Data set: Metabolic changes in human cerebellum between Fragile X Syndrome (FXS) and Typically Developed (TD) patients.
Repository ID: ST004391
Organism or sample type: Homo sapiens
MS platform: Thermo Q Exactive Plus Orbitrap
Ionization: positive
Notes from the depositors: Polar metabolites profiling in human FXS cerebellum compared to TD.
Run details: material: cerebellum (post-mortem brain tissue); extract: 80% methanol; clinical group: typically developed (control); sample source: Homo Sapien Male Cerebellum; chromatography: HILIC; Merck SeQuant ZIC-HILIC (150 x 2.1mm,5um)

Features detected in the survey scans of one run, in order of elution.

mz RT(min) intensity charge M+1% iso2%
515.413 4.56 3.7e4 - - -
186.197 4.56 3.2e4 - - -
115.087 4.59 1.5e5 - - -
460.239 4.59 1.0e5 - - -
124.087 4.59 6.3e4 - - -
333.177 4.61 1.4e5 - - -
328.198 4.61 6.7e4 - - -
253.093 4.61 5.5e4 - - -
84.081 4.61 5.4e4 - - -
144.927 4.61 5.4e4 - - -
220.132 4.61 5.2e4 - - -
259.049 4.61 4.8e4 - - -
157.994 4.61 4.7e4 - - -
73.077 4.61 4.1e4 - - -
166.072 4.64 3.3e5 - - -
114.107 4.64 2.4e5 - - -
235.973 4.64 7.0e4 - - -
533.442 4.64 6.2e4 - - -
164.136 4.64 4.4e4 - - -
249.107 4.66 2.3e5 - - -
366.152 4.66 1.9e5 - - -
709.490 4.66 8.1e4 - - -
138.049 4.66 7.2e4 - - -
160.984 4.66 4.5e4 - - -
86.072 4.68 1.5e5 - - -
155.093 4.68 1.5e5 - - -
144.066 4.68 1.4e5 - - -
75.094 4.68 5.7e4 - - -
210.079 4.68 5.5e4 - - -
97.027 4.68 4.6e4 - - -
326.145 4.71 1.1e5 - - -
210.087 4.71 9.9e4 - - -
278.171 4.71 8.4e4 - - -
752.514 4.71 8.3e4 - - -
152.022 4.73 3.1e5 - - -
132.066 4.73 1.6e5 - - -
134.080 4.73 4.7e4 - - -
171.076 4.76 2.0e5 - - -
115.073 4.76 1.4e5 - - -
193.132 4.76 1.0e5 - - -
